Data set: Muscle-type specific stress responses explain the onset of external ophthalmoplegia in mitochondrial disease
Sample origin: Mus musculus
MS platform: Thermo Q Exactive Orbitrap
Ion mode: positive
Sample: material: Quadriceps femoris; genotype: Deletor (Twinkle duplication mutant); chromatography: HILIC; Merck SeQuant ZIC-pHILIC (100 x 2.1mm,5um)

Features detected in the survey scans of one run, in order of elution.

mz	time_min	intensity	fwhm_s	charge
358.918	2.75	7.7e5	47	-
133.076	2.75	5.6e5	14	-
113.107	2.75	4.9e5	37	-
442.901	2.75	4.4e5	41	-
131.070	2.75	3.6e5	21	-
322.141	2.75	2.2e5	14	-
314.903	2.75	1.8e5	19	-
209.973	2.75	1.8e5	22	-
358.893	2.77	4.9e5	49	-
446.846	2.77	4.3e5	70	-
207.134	2.77	2.7e5	12	-
236.922	2.77	2.7e5	35	-
121.040	2.77	2.4e5	14	-
242.100	2.79	2.7e6	9	1
142.123	2.79	2.3e6	7	-
202.107	2.79	7.3e5	9	-
184.097	2.79	2.9e5	11	-
161.092	2.79	2.1e5	11	-
193.108	2.79	1.7e5	14	-
59.061	2.81	1.2e6	21	-
258.170	2.81	5.7e5	11	-
139.050	2.81	4.6e5	12	-
610.865	2.81	3.4e5	28	-
252.928	2.83	2.9e6	65	-
526.883	2.83	1.2e6	65	1
215.139	2.83	7.7e5	15	1
548.865	2.83	7.4e5	75	-
264.082	2.83	4.6e5	9	-
304.074	2.83	2.3e5	12	-
90.091	2.83	2.2e5	20	-
341.885	2.83	1.8e5	29	-
276.181	2.85	3.6e5	15	-
570.847	2.85	3.0e5	41	-
694.846	2.85	1.9e5	33	-
169.061	2.85	1.8e5	9	-
508.847	2.87	2.4e5	26	-
154.050	2.91	1.5e5	13	-
221.170	2.95	2.7e6	5	2
212.936	2.95	2.7e6	82	-
142.123	2.95	2.2e6	21	-
208.939	2.95	1.1e6	33	-
146.081	2.95	7.3e5	70	-
222.112	2.95	6.9e5	60	-
136.022	2.95	4.4e5	91	-
172.116	2.95	4.4e5	35	-
214.090	2.95	4.2e5	39	-
200.201	2.95	3.2e5	42	-
182.165	2.95	2.9e5	23	-
190.954	2.95	2.5e5	25	-
184.181	2.95	2.2e5	6	-
166.108	2.95	1.7e5	30	-
212.033	2.95	1.6e5	26	-
251.160	2.95	1.6e5	41	-
210.197	2.95	1.5e5	28	-
123.050	2.97	8.7e5	12	-
147.998	2.97	5.4e5	100	-
119.090	2.97	2.6e5	7	-
486.838	2.97	1.7e5	68	-
113.071	2.97	1.5e5	61	-
74.071	2.99	1.5e5	14	-
70.065	3.03	3.1e5	9	-
123.018	3.05	4.5e5	13	-
359.103	3.07	1.9e5	14	-
128.958	3.08	6.0e5	40	-
716.828	3.08	2.3e5	30	-
96.044	3.10	1.8e6	40	1
81.045	3.10	1.1e6	170	-
56.013	3.10	1.5e5	60	-
123.019	3.14	3.5e5	11	-
123.093	3.16	3.7e5	5	-
106.029	3.16	1.8e5	23	-
242.113	3.18	2.4e5	20	-
218.196	3.18	1.8e5	22	-
59.061	3.22	7.9e5	28	-
303.074	3.22	5.0e5	35	-
123.092	3.22	4.6e5	12	-
123.047	3.22	4.2e5	25	-
123.042	3.22	2.1e5	5	-
123.070	3.22	1.5e5	41	-
218.222	3.24	4.6e5	29	-
123.046	3.24	3.3e5	6	-
123.051	3.28	1.5e6	18	-
128.960	3.28	3.1e5	21	-
119.060	3.28	3.0e5	26	-
102.091	3.28	2.8e5	7	-
148.097	3.30	2.2e6	27	-
69.045	3.32	1.5e6	7	-
196.170	3.34	1.4e6	41	1
219.209	3.34	2.2e5	33	-
218.223	3.38	3.0e5	15	-
123.041	3.38	1.9e5	16	-
123.067	3.38	1.7e5	42	-
69.045	3.40	2.9e6	5	-
204.187	3.40	2.0e5	12	-
123.092	3.46	4.6e5	15	-
67.029	3.46	1.6e5	32	-
228.232	3.47	1.6e5	13	-
128.949	3.49	5.5e5	13	-
241.155	3.51	2.5e5	18	-
123.059	3.53	1.8e6	7	-
273.189	3.53	7.3e5	29	1
104.107	3.53	3.7e5	14	-
202.189	3.53	3.6e5	8	-
115.070	3.53	1.5e5	41	-
74.071	3.55	6.1e5	18	-
215.126	3.55	5.1e5	32	-
128.958	3.57	3.6e5	7	-
123.069	3.57	2.5e5	7	-
138.066	3.61	4.6e5	51	-
114.091	3.63	2.1e6	12	-
244.264	3.63	6.5e5	20	1
193.144	3.63	5.9e5	33	-
102.091	3.63	5.8e5	13	-
273.167	3.63	5.3e5	54	-
309.227	3.63	4.3e5	28	1
125.071	3.63	3.2e5	19	-
248.222	3.63	3.1e5	15	-
204.196	3.63	3.0e5	16	-
384.296	3.63	2.6e5	14	-
283.103	3.63	1.8e5	8	-
251.185	3.65	9.3e5	29	-
227.175	3.65	8.8e5	6	-
176.074	3.65	6.6e5	8	-
326.254	3.65	3.1e5	15	-
260.222	3.65	2.3e5	9	-
190.180	3.67	9.2e5	8	-
256.131	3.67	8.8e5	5	-
310.223	3.67	4.8e5	8	-
146.118	3.67	4.5e5	12	-
232.191	3.69	2.4e6	6	-
182.154	3.69	2.0e6	7	-
261.121	3.69	6.6e5	9	-
156.139	3.69	3.4e5	8	-
62.060	3.71	2.2e6	6	-
402.233	3.71	2.2e6	5	-
228.120	3.71	2.0e6	7	-
203.139	3.71	1.9e6	3	-
210.110	3.71	1.7e6	7	-
170.118	3.71	1.6e6	7	-
251.137	3.71	1.5e6	6	-
352.232	3.71	1.5e6	5	-
196.064	3.71	1.4e6	5	-
105.042	3.71	1.4e6	193	-
223.107	3.71	1.3e6	5	-
332.243	3.71	1.3e6	6	-
233.150	3.71	1.2e6	6	-
286.111	3.71	1.2e6	5	-
184.170	3.71	1.1e6	7	-
310.178	3.71	9.8e5	5	-
297.155	3.71	9.4e5	3	-
346.223	3.71	8.4e5	5	-
161.092	3.71	8.2e5	8	-
178.159	3.71	8.1e5	6	-
202.487	3.71	7.6e5	7	-
58.065	3.71	7.3e5	6	-
316.212	3.71	6.4e5	7	-
288.217	3.71	6.3e5	5	-
136.062	3.71	5.3e5	14	-
204.123	3.71	5.1e5	6	-
202.411	3.71	5.1e5	7	-
201.950	3.71	4.8e5	6	-
62.059	3.71	4.7e5	8	-
128.071	3.71	4.6e5	7	-
136.040	3.71	4.6e5	9	-
157.097	3.71	4.6e5	9	-
331.209	3.71	4.0e5	53	-
56.050	3.71	3.6e5	37	-
59.049	3.71	3.6e5	8	-
91.687	3.71	3.3e5	8	-
144.066	3.71	2.8e5	9	-
106.029	3.71	2.3e5	29	-
85.065	3.73	2.5e6	6	-
189.124	3.73	2.2e6	5	-
304.212	3.73	2.1e6	6	-
175.048	3.73	2.0e6	5	-
253.128	3.73	2.0e6	5	-
80.050	3.73	1.9e6	6	-
188.128	3.73	1.8e6	6	-
286.177	3.73	1.4e6	5	-
219.134	3.73	1.3e6	6	-
402.212	3.73	1.3e6	6	-
381.384	3.73	1.2e6	7	-
57.070	3.73	1.2e6	6	-
221.051	3.73	1.1e6	6	-
171.063	3.73	9.9e5	8	-
118.123	3.73	9.3e5	5	-
119.061	3.73	9.0e5	6	-
164.082	3.73	8.0e5	6	-
128.107	3.73	7.6e5	6	-
79.042	3.73	7.2e5	7	-
253.119	3.73	6.3e5	6	-
135.092	3.73	5.9e5	5	-
129.052	3.73	5.9e5	7	-
303.145	3.73	5.7e5	6	-
170.079	3.73	5.4e5	3	-
78.034	3.73	5.4e5	3	-
440.205	3.73	5.1e5	7	-
180.102	3.73	5.0e5	9	-
193.108	3.73	4.9e5	5	-
340.358	3.73	4.9e5	6	-
138.091	3.73	4.9e5	6	-
168.138	3.73	4.8e5	6	-
182.081	3.73	4.7e5	6	-
58.065	3.73	4.6e5	6	-
86.060	3.73	4.5e5	12	-
57.069	3.73	4.4e5	8	-
152.071	3.73	4.2e5	8	-
202.101	3.75	1.5e6	8	-
127.087	3.75	1.1e6	6	-
69.060	3.75	8.5e5	3	-
69.029	3.75	5.6e5	6	-
106.972	3.77	2.9e6	79	-
70.042	3.77	2.4e6	5	-
158.154	3.77	1.9e6	9	-
60.045	3.77	1.1e6	8	-
124.076	3.77	9.6e5	6	-
116.107	3.77	7.9e5	10	-
97.076	3.77	4.2e5	3	-
149.082	3.77	3.4e5	5	-
200.165	3.77	2.8e5	5	-
153.066	3.79	2.7e6	9	-
209.102	3.79	2.4e6	7	-
166.086	3.79	1.6e6	8	-
226.129	3.79	8.0e5	7	-
363.239	3.79	3.7e5	5	-
212.936	3.81	2.0e6	79	-
140.082	3.81	1.9e6	3	-
207.134	3.81	1.2e6	7	-
526.884	3.81	7.2e5	74	-
271.075	3.81	6.5e5	3	-
167.074	3.81	4.9e5	5	-
130.958	3.81	4.8e5	77	-
320.243	3.81	4.7e5	7	-
194.118	3.81	4.0e5	18	-
196.097	3.81	3.9e5	5	-
275.197	3.81	3.5e5	6	-
159.014	3.81	3.0e5	5	-
146.027	3.81	2.6e5	3	-
183.042	3.81	2.4e5	5	-
247.111	3.81	2.0e5	5	-
90.091	3.81	1.9e5	54	-
269.161	3.82	1.5e6	17	-
142.073	3.82	7.5e5	6	-
168.066	3.82	6.9e5	7	-
149.071	3.82	6.6e5	6	-
377.142	3.82	4.0e5	8	-
208.133	3.82	3.8e5	7	-
170.093	3.82	2.6e5	7	-
176.092	3.82	1.7e5	8	-
381.086	3.82	1.5e5	16	-
340.882	3.84	2.6e6	69	-
126.055	3.84	1.2e6	8	-
231.080	3.84	9.2e5	12	1
124.040	3.84	4.9e5	7	-
150.055	3.84	2.3e5	8	-
355.160	3.84	1.9e5	8	-
178.053	3.84	1.7e5	8	-
290.196	3.84	1.7e5	8	-
337.149	3.84	1.5e5	7	-
138.055	3.86	2.8e5	6	-
178.045	3.86	2.3e5	8	-
172.097	3.86	1.9e5	30	-
195.077	3.86	1.7e5	32	-
156.063	3.88	2.3e6	7	1
106.086	3.88	1.4e6	8	-
116.071	3.88	1.3e6	12	-
174.113	3.88	8.1e5	12	-
156.102	3.88	7.6e5	9	-
247.129	3.88	3.8e5	11	-
199.073	3.88	2.4e5	11	-
241.116	3.88	1.5e5	12	-
266.139	3.90	6.4e5	13	1
358.919	3.90	5.7e5	74	-
139.073	3.90	3.2e5	8	-
196.094	3.90	2.9e5	9	-
260.161	3.90	2.7e5	14	-
139.075	3.90	2.4e5	8	-
187.108	3.90	2.4e5	13	-
208.002	3.90	2.1e5	9	-
157.086	3.90	1.9e5	9	-
171.099	3.90	1.5e5	7	-
221.055	3.90	1.5e5	8	-
249.145	3.92	1.9e6	11	1
252.928	3.92	1.8e6	81	-
160.097	3.92	8.8e5	12	1
464.883	3.92	7.4e5	39	-
151.062	3.92	3.4e5	9	-
359.104	3.92	3.0e5	47	-
164.038	3.92	2.8e5	9	-
109.032	3.92	2.6e5	8	-
252.109	3.92	2.5e5	9	-
138.055	3.92	2.1e5	7	-
160.061	3.92	1.8e5	9	-
243.037	3.92	1.6e5	6	-
229.984	3.92	1.5e5	11	-
302.150	3.92	1.5e5	14	-
104.071	3.94	1.2e6	13	-
142.086	3.94	9.8e5	9	1
178.108	3.94	5.9e5	9	-
424.865	3.94	4.5e5	35	-
296.170	3.94	4.3e5	12	-
201.011	3.94	3.8e5	9	-
446.847	3.94	3.1e5	23	-
214.155	3.94	2.2e5	12	-
275.914	3.94	1.9e5	41	-
170.950	3.94	1.6e5	20	-
114.066	3.96	2.1e6	21	-
169.061	3.96	1.9e6	12	1
402.883	3.96	1.2e6	37	-
380.875	3.96	8.3e5	35	-
195.124	3.96	6.9e5	11	-
121.051	3.96	5.7e5	8	-
486.865	3.96	4.8e5	33	-
129.079	3.96	3.2e5	9	-
338.342	3.96	2.2e5	25	-
349.224	3.96	2.0e5	12	-
111.055	3.96	1.6e5	9	-
118.123	3.96	1.6e5	9	-
74.097	3.98	2.9e6	18	1
284.331	3.98	1.4e6	35	1
162.058	3.98	1.2e6	8	1
171.149	3.98	7.0e5	79	-
208.939	3.98	6.2e5	29	-
72.081	3.98	4.1e5	40	-
273.167	3.98	3.8e5	91	-
246.145	3.98	2.0e5	21	-
203.035	3.98	1.9e5	8	-
144.102	3.98	1.9e5	30	-
163.112	3.98	1.6e5	16	-
236.922	3.98	1.5e5	19	-
211.119	4.00	2.7e6	13	1
304.300	4.00	5.9e5	36	1
128.949	4.00	5.3e5	23	-
212.103	4.00	2.0e5	27	-
203.223	4.00	1.8e5	27	-
181.053	4.02	5.5e5	8	-
158.081	4.02	1.8e5	28	-
548.866	4.06	4.5e5	33	-
151.116	4.06	3.4e5	12	-
113.071	4.06	2.8e5	9	-
85.028	4.06	1.9e5	7	-
283.140	4.08	2.5e6	18	1
217.119	4.10	4.8e5	22	-
358.893	4.10	3.2e5	34	-
102.055	4.10	2.6e5	9	-
233.152	4.10	2.5e5	14	-
130.159	4.10	2.4e5	78	-
313.039	4.10	1.9e5	11	-
232.139	4.10	1.9e5	14	-
206.081	4.10	1.5e5	12	-
59.061	4.12	8.0e5	29	-
273.046	4.12	4.6e5	9	-
85.028	4.12	2.8e5	11	-
402.358	4.12	1.8e5	25	-
95.024	4.12	1.7e5	23	-
148.043	4.14	4.4e5	14	-
610.865	4.16	2.0e5	30	-
173.081	4.18	3.6e5	15	-
254.137	4.18	1.7e5	13	-
401.114	4.20	1.3e6	19	1
75.055	4.20	3.4e5	11	-
309.227	4.20	2.6e5	60	-
179.093	4.20	2.0e5	15	-
445.078	4.21	1.9e5	18	-
156.949	4.21	1.6e5	11	-
110.060	4.23	5.6e5	11	-
423.096	4.23	5.4e5	16	-
74.060	4.23	4.2e5	36	-
376.233	4.23	3.6e5	36	-
318.279	4.23	2.1e5	30	-
297.973	4.23	1.5e5	11	-
132.102	4.25	1.0e6	28	1
128.949	4.25	5.6e5	20	-
128.958	4.25	4.5e5	39	-
122.081	4.25	3.8e5	11	-
392.028	4.25	1.8e5	21	-
134.060	4.27	4.3e5	16	-
311.127	4.27	2.8e5	18	-
112.087	4.27	1.9e5	46	-
114.066	4.31	1.8e6	6	-
247.144	4.31	2.6e5	14	-
257.981	4.31	2.6e5	11	-
311.169	4.31	1.9e5	16	-
230.085	4.31	1.8e5	12	-
333.109	4.31	1.6e5	19	-
230.139	4.33	1.3e6	15	-
139.048	4.33	5.8e5	12	-
100.039	4.33	5.3e5	13	-
117.066	4.33	4.9e5	11	-
358.994	4.33	2.9e5	22	-
376.223	4.33	2.3e5	16	-
186.113	4.33	2.2e5	15	-
89.071	4.33	2.1e5	18	-
326.056	4.33	2.0e5	16	-
348.064	4.33	1.7e5	18	-
432.122	4.33	1.5e5	14	-
370.046	4.35	7.0e5	16	-
336.986	4.35	3.8e5	16	-
464.958	4.35	2.4e5	16	-
221.116	4.35	2.3e5	18	-
